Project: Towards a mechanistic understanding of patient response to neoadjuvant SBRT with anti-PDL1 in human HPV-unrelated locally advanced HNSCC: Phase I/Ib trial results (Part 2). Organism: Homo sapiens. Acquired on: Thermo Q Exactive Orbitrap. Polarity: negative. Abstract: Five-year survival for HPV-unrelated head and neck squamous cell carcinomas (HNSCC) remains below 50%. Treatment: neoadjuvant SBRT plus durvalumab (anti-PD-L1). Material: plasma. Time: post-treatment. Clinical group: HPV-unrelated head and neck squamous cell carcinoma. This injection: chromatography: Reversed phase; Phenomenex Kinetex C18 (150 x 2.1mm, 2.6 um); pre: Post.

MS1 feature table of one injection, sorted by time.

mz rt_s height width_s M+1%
170.056 99 1.1e4 20 -
218.949 99 9.7e3 5 -
149.034 99 9.0e3 34 -
194.056 99 8.9e3 26 -
221.957 99 8.0e3 37 -
150.001 99 6.6e3 12 -
109.014 99 6.3e3 14 -
285.942 99 6.1e3 3 -
165.041 99 5.9e3 14 -
151.014 99 4.9e3 5 -
127.000 99 1.2e5 18 -
74.023 99 1.0e5 42 -
111.019 99 8.3e4 50 -
72.992 99 7.4e4 54 -
102.955 99 7.1e4 10 -
116.034 99 4.9e4 23 -
129.029 99 3.5e4 50 -
141.029 99 3.1e4 50 -
150.030 99 2.2e4 52 -
148.918 99 1.5e4 15 -
232.914 99 1.3e4 6 -
168.040 99 1.0e4 21 -
142.025 99 9.5e3 39 -
142.995 99 8.9e3 7 -
280.989 99 8.9e3 6 -
193.072 99 8.7e3 42 -
92.032 99 8.3e3 38 -
106.013 99 8.0e3 31 -
112.050 99 7.3e3 4 -
148.964 99 7.2e3 15 -
130.050 99 5.8e3 12 -
270.975 99 5.6e3 6 -
66.016 99 5.4e3 11 -
177.077 99 4.7e3 5 -
199.921 99 4.6e3 4 -
104.952 100 2.2e4 11 -
180.972 100 1.5e4 8 -
157.011 100 1.5e4 8 -
131.035 100 1.3e4 3 -
171.001 100 8.1e3 10 -
76.003 100 6.8e3 11 -
87.027 100 6.2e3 7 -
125.054 100 5.7e3 13 -
173.056 100 5.7e3 6 -
213.185 100 4.9e3 3 -
88.003 100 5.8e4 42 -
101.034 100 3.7e4 46 -
94.924 100 1.2e4 8 -
377.005 100 9.8e3 21 -
119.946 100 7.3e3 8 -
144.040 100 7.1e3 19 -
159.040 100 6.2e3 9 -
130.058 100 5.8e3 12 -
109.998 100 5.2e3 4 -
372.901 101 5.2e3 4 -
131.045 101 9.8e3 15 -
332.945 101 6.4e3 6 -
216.966 102 5.3e3 4 -
149.936 103 4.9e4 44 -
117.029 103 1.6e4 15 -
191.945 103 1.2e4 8 -
261.914 103 8.8e3 6 -
101.974 103 8.7e3 27 -
216.900 103 7.6e3 29 -
248.960 103 7.1e3 5 -
153.066 103 6.8e3 12 -
135.944 103 6.7e3 2 -
207.931 103 6.0e3 4 -
128.070 103 5.1e3 4 -
115.919 103 1.4e5 22 11
130.086 103 2.1e4 1 -
440.860 103 2.0e4 4 -
134.046 103 1.1e4 5 -
96.044 103 9.4e3 27 -
151.061 103 7.6e3 17 -
119.060 103 7.6e3 14 -
104.010 103 7.6e3 26 -
137.023 104 2.1e5 2 -
238.106 104 9.8e4 1 -
300.076 104 8.7e4 2 -
125.034 104 8.6e4 49 -
130.065 104 8.0e4 1 -
333.040 104 7.8e4 2 -
186.113 104 7.8e4 1 -
275.114 104 6.1e4 1 -
131.070 104 4.8e4 4 -
141.016 104 4.8e4 12 -
140.045 104 4.5e4 49 -
164.071 104 4.3e4 1 -
375.166 104 3.9e4 2 -
166.061 104 3.2e4 4 -
193.050 104 2.1e4 2 -
568.772 104 2.1e4 2 -
129.054 104 2.0e5 4 -
213.113 104 1.9e5 2 -
100.932 104 1.9e5 2 -
86.023 104 1.9e5 33 -
273.128 104 1.9e5 1 -
259.155 104 1.9e5 1 -
95.024 104 1.7e5 18 -
